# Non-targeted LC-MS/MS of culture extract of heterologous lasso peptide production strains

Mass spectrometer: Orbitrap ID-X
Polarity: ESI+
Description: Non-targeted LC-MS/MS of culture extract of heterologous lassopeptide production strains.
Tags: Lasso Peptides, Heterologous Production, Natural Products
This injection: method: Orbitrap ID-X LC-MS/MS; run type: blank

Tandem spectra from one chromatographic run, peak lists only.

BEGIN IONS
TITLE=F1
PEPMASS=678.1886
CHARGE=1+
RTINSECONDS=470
81.0699 31
95.0856 50
109.1015 26
267.8827 42
268.8919 62
281.9591 24
285.8951 31
289.9041 43
293.9005 27
299.2586 999
305.8994 508
306.9073 570
307.9147 32
319.9148 55
320.9242 21
323.9096 392
324.9174 181
329.9213 25
348.9192 28
361.9250 582
362.9322 47
379.9364 155
435.9680 29
528.0943 32
530.1125 64
548.1273 24
586.1412 97
601.3651 23
END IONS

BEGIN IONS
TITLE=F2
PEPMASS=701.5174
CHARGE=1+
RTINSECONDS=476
84.0769 63
84.0820 246
95.9605 57
99.0965 62
102.0921 63
165.1045 95
166.0897 61
201.1270 999
209.8315 79
319.2407 270
383.2999 215
401.2464 137
583.4194 70
END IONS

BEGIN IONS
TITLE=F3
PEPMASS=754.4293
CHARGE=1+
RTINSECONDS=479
101.8687 28
150.9133 47
166.0292 42
188.1468 42
487.8383 53
554.3158 190
564.3665 62
636.3220 138
647.7719 51
754.4326 999
END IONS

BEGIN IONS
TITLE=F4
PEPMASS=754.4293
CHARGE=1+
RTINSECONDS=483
127.1196 34
180.9194 40
393.2180 62
504.3872 56
548.0878 50
554.3137 215
608.3315 57
636.3230 143
754.4321 999
END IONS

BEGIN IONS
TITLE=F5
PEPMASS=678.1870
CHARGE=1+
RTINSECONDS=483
81.0696 40
83.0860 23
95.0855 34
95.8772 24
109.1010 28
125.9000 22
225.9307 25
250.8805 45
267.8836 102
268.8907 53
288.8956 43
289.9034 62
299.2586 999
305.8994 847
305.9396 28
306.9070 681
319.9141 54
323.9096 193
324.9189 79
329.9206 24
348.9198 31
361.9250 565
379.9373 141
530.1190 33
586.1409 77
END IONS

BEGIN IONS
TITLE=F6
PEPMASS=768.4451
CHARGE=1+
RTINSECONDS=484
96.0351 35
126.9471 37
239.0480 80
258.9025 51
268.0454 51
275.8330 48
352.2014 56
568.3315 105
650.3388 136
768.4482 999
END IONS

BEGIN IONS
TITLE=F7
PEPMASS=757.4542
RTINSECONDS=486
396.0002 87
460.3698 111
617.1602 103
672.3674 122
757.4548 999
END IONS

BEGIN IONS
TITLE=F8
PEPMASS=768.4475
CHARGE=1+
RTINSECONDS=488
88.9614 16
227.0464 29
231.0808 32
237.0320 39
257.0573 55
407.2379 48
409.2522 49
451.2283 45
453.2426 37
469.2431 38
568.3267 167
596.3912 37
622.3475 42
650.3322 112
689.0076 41
704.1580 34
750.4371 39
768.4437 999
END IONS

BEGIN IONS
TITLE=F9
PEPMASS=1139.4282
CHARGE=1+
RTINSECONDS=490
109.0284 249
127.0391 145
163.0606 51
173.0214 177
225.0165 151
243.0275 225
261.0379 999
335.0753 955
369.0595 132
383.2822 52
387.0697 123
405.0821 585
END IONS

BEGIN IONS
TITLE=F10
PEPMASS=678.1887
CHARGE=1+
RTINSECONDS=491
95.0853 51
225.9308 32
250.8808 54
267.8836 81
268.8922 50
288.8977 68
289.9040 36
299.2198 55
299.2586 999
305.8695 18
305.8996 789
306.9071 738
319.9146 56
323.9097 166
324.9187 76
361.9251 517
362.9339 43
364.1808 30
379.9359 126
416.3106 39
435.9614 33
530.1073 37
586.1373 112
END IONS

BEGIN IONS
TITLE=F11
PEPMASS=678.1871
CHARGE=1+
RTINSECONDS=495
95.0853 46
109.1014 29
225.9345 37
250.8802 53
267.8841 76
268.8889 33
288.8961 40
289.9044 40
299.2585 999
305.8994 882
306.9070 703
319.9134 58
323.9105 141
324.9176 53
344.9211 33
348.9203 37
361.9248 552
379.9375 110
439.8120 33
586.1377 107
END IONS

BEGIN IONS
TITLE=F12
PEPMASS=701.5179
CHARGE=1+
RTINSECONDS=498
84.0819 216
102.0929 98
154.0883 38
165.1050 94
183.1154 51
201.1042 43
201.1270 999
319.2407 266
383.2980 216
401.2477 172
END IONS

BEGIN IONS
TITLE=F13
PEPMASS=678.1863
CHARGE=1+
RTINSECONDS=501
81.0699 44
151.9058 32
267.8853 65
268.8910 94
289.9058 39
299.2593 999
299.2949 70
305.9002 546
306.9079 564
307.9148 35
323.9110 440
324.9183 201
348.9180 35
361.9261 563
362.9338 59
379.9372 155
528.0870 33
530.1174 52
586.1432 135
END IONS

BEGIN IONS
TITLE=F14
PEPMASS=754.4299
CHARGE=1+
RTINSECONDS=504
146.8166 30
146.9070 34
150.1471 34
183.0358 31
315.6743 43
318.7384 47
322.1364 40
395.2371 45
455.2185 78
554.3155 182
608.3265 68
636.3205 114
641.3440 41
754.4315 999
END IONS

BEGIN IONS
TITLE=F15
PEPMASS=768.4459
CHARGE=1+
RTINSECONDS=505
136.0251 18
160.0893 19
225.0296 24
237.0310 24
271.8724 23
337.1328 35
355.1415 35
385.7550 26
407.2357 37
409.2519 27
453.6777 28
468.2246 28
469.2346 39
551.3077 36
568.3286 178
622.3385 45
650.3381 103
677.1986 26
768.4427 999
END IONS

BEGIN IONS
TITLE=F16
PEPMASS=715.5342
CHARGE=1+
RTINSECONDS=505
84.0819 198
100.0406 66
102.0860 47
102.0929 124
138.0939 48
165.1040 78
183.1167 69
186.7800 39
201.1269 999
301.2718 46
319.2410 239
397.3142 177
401.2477 167
END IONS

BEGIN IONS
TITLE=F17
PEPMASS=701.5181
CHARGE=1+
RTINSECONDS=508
84.0820 226
85.0849 56
89.0611 154
100.0408 77
102.0930 132
103.0966 43
133.0878 90
138.0932 60
154.0881 60
165.1044 73
183.1155 93
201.1043 59
201.1272 999
202.1307 371
246.7900 36
284.2619 62
297.8775 39
319.2408 211
320.2431 116
322.6639 35
383.2987 130
384.3029 153
401.2492 136
402.2513 116
499.4965 34
END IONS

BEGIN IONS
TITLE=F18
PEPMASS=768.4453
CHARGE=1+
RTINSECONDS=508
227.0479 16
231.0776 30
237.0320 22
239.0473 16
241.0630 16
295.0734 23
340.1304 15
342.1476 15
355.1423 25
407.2362 37
409.2509 27
451.2239 25
453.2418 23
454.1499 45
468.2454 21
469.2375 48
486.2399 29
537.2192 16
551.3021 36
554.2518 23
560.1143 15
568.3285 171
622.3380 37
650.3346 109
668.3387 19
750.4223 35
751.4191 16
768.4434 999
END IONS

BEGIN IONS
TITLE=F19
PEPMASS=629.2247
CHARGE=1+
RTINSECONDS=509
228.9416 82
252.9760 22
255.0014 42
256.9936 19
266.9555 31
268.9042 20
270.9516 72
310.9458 61
312.9622 32
334.9672 242
372.9841 131
390.9944 999
629.2232 182
END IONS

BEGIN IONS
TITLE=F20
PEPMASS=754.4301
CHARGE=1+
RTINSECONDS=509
394.3279 52
554.3152 159
608.3228 60
636.3201 145
754.4324 999
END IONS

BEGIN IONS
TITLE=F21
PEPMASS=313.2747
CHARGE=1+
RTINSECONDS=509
67.0546 455
69.0703 467
71.0859 829
81.0703 781
83.0860 419
85.1017 375
89.0602 72
95.0861 999
97.1018 265
103.0763 57
109.1019 478
111.1173 61
123.1177 212
135.1181 38
137.1334 83
142.9040 42
313.2769 879
END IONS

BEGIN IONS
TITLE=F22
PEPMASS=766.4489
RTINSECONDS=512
135.8786 35
147.8817 36
153.9698 40
228.9796 44
235.0388 58
393.9144 83
449.9436 69
450.7596 49
566.3329 202
648.3362 99
674.1368 60
766.4516 999
END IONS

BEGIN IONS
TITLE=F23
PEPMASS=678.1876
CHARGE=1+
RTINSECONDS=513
83.0853 28
95.0850 29
97.1012 30
123.1167 41
133.1664 25
243.2338 27
249.8735 29
250.8803 56
267.8837 80
268.8900 34
281.9583 32
288.8985 36
289.9040 69
299.2197 57
299.2584 999
305.8993 731
306.9070 702
319.9135 40
323.9093 209
324.9185 66
329.9237 27
348.9178 44
361.9247 570
379.9364 140
463.4107 25
530.1091 33
586.1382 138
634.2061 27
END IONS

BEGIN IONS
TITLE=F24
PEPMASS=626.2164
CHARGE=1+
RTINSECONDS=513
81.0701 47
95.0857 48
155.0110 93
197.9619 41
211.9175 47
213.9330 72
225.9329 140
226.9407 75
237.9323 47
241.9280 102
243.9433 253
267.9432 636
279.9435 165
280.9512 92
285.9541 224
293.9590 487
297.9536 45
299.2581 350
300.2617 999
310.1595 104
313.2737 519
387.9856 169
464.1649 63
482.1706 271
506.1693 242
524.1808 156
532.1851 89
626.2107 54
END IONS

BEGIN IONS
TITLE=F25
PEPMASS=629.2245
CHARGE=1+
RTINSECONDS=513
89.0598 36
104.9310 28
196.0621 31
228.9403 106
254.9998 54
266.9551 33
270.9517 97
310.9454 54
334.9673 280
372.9838 184
390.9942 999
629.2217 200
END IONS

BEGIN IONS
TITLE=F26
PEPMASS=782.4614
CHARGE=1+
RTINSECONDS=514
97.9562 19
155.0413 25
231.0787 37
355.1388 35
373.4050 30
383.2385 31
423.2687 35
454.1517 36
465.2499 39
565.3151 64
582.3437 184
636.3541 49
664.3462 125
782.4592 999
END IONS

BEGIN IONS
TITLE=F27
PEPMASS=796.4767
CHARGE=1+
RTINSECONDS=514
114.8772 54
116.0744 58
128.0534 57
544.2734 113
637.3016 102
796.4755 999
END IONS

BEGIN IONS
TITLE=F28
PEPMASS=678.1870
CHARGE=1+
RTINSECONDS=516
81.0696 36
89.0597 23
95.0854 25
109.1009 36
123.1166 31
225.9336 24
267.8832 54
268.8911 81
285.8932 43
289.9040 45
299.2585 999
305.8993 489
306.9069 592
306.9471 29
319.9144 62
323.9096 392
324.9173 183
325.9268 26
329.9241 42
348.9149 39
361.9250 518
362.9330 27
379.9360 177
435.9624 31
530.1146 44
548.1289 37
586.1433 97
604.1498 25
END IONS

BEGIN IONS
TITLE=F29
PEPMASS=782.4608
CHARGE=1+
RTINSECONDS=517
86.9371 14
128.1343 15
215.0023 20
229.1859 25
239.0484 41
258.7318 24
421.2521 38
423.2708 40
454.1534 50
465.2408 29
467.2568 32
554.2545 26
565.3162 56
582.3429 142
600.1934 24
636.3565 49
664.3488 103
765.4385 34
782.4577 999
END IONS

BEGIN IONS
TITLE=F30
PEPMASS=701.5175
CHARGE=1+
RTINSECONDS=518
84.0820 169
88.9704 42
102.0925 80
110.1084 40
154.0877 82
165.1049 76
166.1333 46
168.1051 58
183.1142 81
200.8912 42
201.1269 999
245.1255 45
283.1386 64
319.2401 280
337.1339 47
383.2971 177
401.2477 160
577.0056 55
615.2677 54
END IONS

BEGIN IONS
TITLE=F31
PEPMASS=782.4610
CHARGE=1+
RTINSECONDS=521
85.8668 9
86.9372 13
121.0958 14
153.9469 15
237.0327 27
257.0582 32
355.1418 20
406.8504 20
417.4486 23
421.2519 46
423.2622 30
432.2522 22
483.2444 21
582.3436 182
636.3541 48
664.3495 123
764.4431 35
782.4593 999
END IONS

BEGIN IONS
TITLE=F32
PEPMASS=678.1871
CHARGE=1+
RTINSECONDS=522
81.0695 35
85.9585 20
95.0855 35
109.1012 21
225.9327 35
247.2040 17
250.8799 46
267.8836 54
268.8904 50
288.8971 39
289.9034 59
293.8969 25
299.2584 999
299.9695 18
305.8579 19
305.8992 691
306.9071 652
307.9134 28
319.9146 68
323.9093 163
324.9176 75
344.9230 39
348.9171 33
361.9249 486
362.9337 30
379.9368 153
530.1128 63
586.1387 132
END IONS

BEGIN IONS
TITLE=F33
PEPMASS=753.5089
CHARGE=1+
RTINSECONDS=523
175.9586 63
265.7378 69
343.7239 86
536.3678 189
553.3906 206
607.4006 102
635.3992 144
753.5090 999
END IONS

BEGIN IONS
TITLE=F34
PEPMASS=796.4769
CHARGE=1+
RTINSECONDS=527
122.8903 54
157.2012 75
191.7733 97
225.7675 71
596.3632 248
678.3670 142
796.4767 999
END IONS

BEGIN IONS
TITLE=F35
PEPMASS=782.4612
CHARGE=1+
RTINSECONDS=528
86.9375 11
112.0792 13
145.8318 20
237.0328 37
239.0492 23
257.0594 31
284.8873 23
301.3749 20
327.3049 25
337.1347 35
381.2208 30
385.2518 24
420.2449 21
421.2502 49
423.2675 39
454.1512 61
465.2453 49
467.2560 31
483.2494 32
565.3195 54
582.3438 173
636.3541 59
664.3519 128
764.4523 40
765.4274 35
782.4586 999
END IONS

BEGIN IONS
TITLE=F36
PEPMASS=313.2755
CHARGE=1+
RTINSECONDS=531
67.0546 458
69.0702 445
71.0859 747
75.9138 32
81.0704 738
83.0860 526
85.1016 354
89.0603 90
95.0862 999
97.1019 265
103.0759 70
107.0863 32
109.1019 454
123.1080 46
123.1176 168
125.0955 32
137.1333 42
257.2508 95
313.2774 556
END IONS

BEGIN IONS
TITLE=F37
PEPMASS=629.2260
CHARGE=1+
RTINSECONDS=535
89.0593 40
110.9167 15
133.0858 43
214.9245 16
228.9405 106
255.0002 58
266.9570 38
270.9514 102
294.9877 23
296.9675 26
310.9464 63
312.9614 29
316.9550 19
334.9666 270
336.9610 18
354.9728 21
360.1285 15
372.9833 160
390.9942 999
409.0029 18
467.1639 22
523.2208 18
572.1013 18
629.2209 173
END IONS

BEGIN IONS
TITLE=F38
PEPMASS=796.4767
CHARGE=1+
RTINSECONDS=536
86.0189 88
91.1258 107
104.8603 136
111.0096 115
187.8262 182
220.9857 191
226.7604 160
271.8487 194
313.2761 999
400.4601 193
498.2997 189
506.7420 205
597.3667 457
END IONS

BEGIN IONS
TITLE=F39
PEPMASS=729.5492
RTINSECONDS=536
84.0819 264
100.0408 61
102.0929 103
112.0404 10
119.1197 24
122.0980 12
137.1089 19
138.0931 24
154.0888 56
165.1050 75
166.0885 21
168.1039 21
183.1159 64
201.0944 33
201.1038 52
201.1270 999
283.1342 21
312.2964 39
319.2402 291
383.2318 11
401.2481 166
411.3301 199
529.4398 27
611.4519 42
END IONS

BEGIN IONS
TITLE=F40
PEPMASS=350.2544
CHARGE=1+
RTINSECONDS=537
62.9897 28
77.0417 32
87.0625 35
91.0210 49
93.0366 31
105.0730 448
107.0524 50
109.0315 207
115.0937 161
121.0678 37
133.1044 999
135.0836 183
143.0888 493
144.1202 39
156.1204 98
171.1203 647
217.8499 23
218.1583 41
228.9838 26
END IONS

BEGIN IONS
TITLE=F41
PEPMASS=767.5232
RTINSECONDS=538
93.1222 30
362.7828 68
425.1987 127
528.2088 63
550.3837 128
567.4058 127
621.4172 123
649.4160 190
650.4706 65
767.5247 999
END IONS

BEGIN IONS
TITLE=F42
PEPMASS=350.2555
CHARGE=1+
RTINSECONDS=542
62.0905 25
86.9913 22
87.0625 37
91.0207 53
93.0364 28
105.0728 376
107.0522 58
109.0314 191
115.0937 162
121.0674 47
133.1042 999
135.0835 186
143.0886 501
144.1212 28
156.1200 77
171.1201 745
199.0032 20
218.1579 38
END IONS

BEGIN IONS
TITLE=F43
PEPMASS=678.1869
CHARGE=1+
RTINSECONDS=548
81.0695 46
95.0851 59
109.1004 32
267.8832 53
268.8921 49
285.8938 30
288.8990 29
289.9034 52
290.1564 26
299.2585 999
305.8991 437
306.9068 554
319.9173 47
321.8942 26
323.9099 400
324.9174 177
329.9217 36
331.9136 27
348.9166 32
361.9248 535
362.9334 59
374.7096 27
379.9370 151
528.0980 45
530.1100 43
586.1428 99
594.3670 27
605.7939 27
END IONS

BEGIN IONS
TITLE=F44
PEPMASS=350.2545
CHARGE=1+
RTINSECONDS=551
75.0261 41
87.0623 216
91.0207 150
103.0574 47
105.0728 446
107.0523 62
109.0313 177
115.0936 783
117.0730 71
128.0894 35
133.0317 31
133.1042 926
134.1004 33
135.0835 247
143.0887 616
156.1210 61
171.1201 999
END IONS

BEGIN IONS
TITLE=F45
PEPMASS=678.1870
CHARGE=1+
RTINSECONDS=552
81.0701 41
84.9894 27
87.0437 25
95.0857 52
192.8196 25
225.9344 36
250.8794 44
267.8840 75
288.8964 48
289.9039 50
299.2196 49
299.2585 999
305.8993 692
306.9072 598
307.7520 26
307.9140 28
319.9178 49
323.9095 194
324.9175 49
361.9248 599
362.9309 41
379.9360 118
530.1081 51
531.1196 39
553.6946 26
586.1385 138
669.9694 26
END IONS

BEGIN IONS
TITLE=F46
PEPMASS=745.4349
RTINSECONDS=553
84.0820 315
100.1073 128
102.0931 192
129.9681 143
201.1281 999
202.1320 662
271.1219 185
320.2417 280
545.3237 206
715.9367 156
END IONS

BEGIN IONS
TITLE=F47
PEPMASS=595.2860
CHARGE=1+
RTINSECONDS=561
81.0702 55
86.8847 53
95.0489 47
105.0472 48
176.9938 224
195.0041 57
203.0546 160
221.1189 60
262.0053 49
265.0112 441
283.0224 999
313.2775 987
353.2688 82
357.0580 83
362.1474 54
415.2270 878
433.2375 186
595.2906 661
END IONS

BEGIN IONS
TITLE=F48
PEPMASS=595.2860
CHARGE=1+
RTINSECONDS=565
83.0859 33
95.0863 35
109.1015 38
117.8470 34
176.9938 175
195.0040 69
203.0547 176
265.0113 463
283.0223 999
313.2774 939
353.2684 57
357.0521 37
415.2276 896
433.2375 159
577.2776 43
595.2924 611
END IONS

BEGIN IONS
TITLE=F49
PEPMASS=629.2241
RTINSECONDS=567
87.9868 24
89.0593 198
90.0630 33
128.1513 23
133.0858 94
134.0891 27
154.1690 27
228.9411 79
233.9664 26
255.0014 65
270.9508 86
310.9473 86
334.9671 269
354.9746 31
372.9832 181
390.9947 999
409.0009 30
415.2526 28
416.2584 35
515.4965 24
629.2234 204
END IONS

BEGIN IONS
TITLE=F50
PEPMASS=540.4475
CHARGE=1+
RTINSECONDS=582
83.0857 26
87.0441 28
89.0602 999
95.0860 35
109.1018 43
115.9658 22
123.1178 25
133.0868 699
177.1137 107
179.1805 55
197.1918 310
221.1395 35
239.1510 58
283.1783 48
327.2049 542
330.1589 21
361.7632 23
529.2823 25
END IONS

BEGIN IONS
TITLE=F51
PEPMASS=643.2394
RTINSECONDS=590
109.0287 12
200.9693 10
214.9252 10
228.9415 95
255.0017 50
256.9382 11
266.9570 24
270.9523 86
282.9517 12
284.9701 12
294.9892 24
296.9694 13
298.9478 13
310.9479 66
312.9621 20
316.9586 21
327.2913 16
334.9687 303
336.9625 14
354.9742 17
372.9849 166
390.9438 11
390.9958 999
409.0058 15
432.0272 11
643.2425 172
END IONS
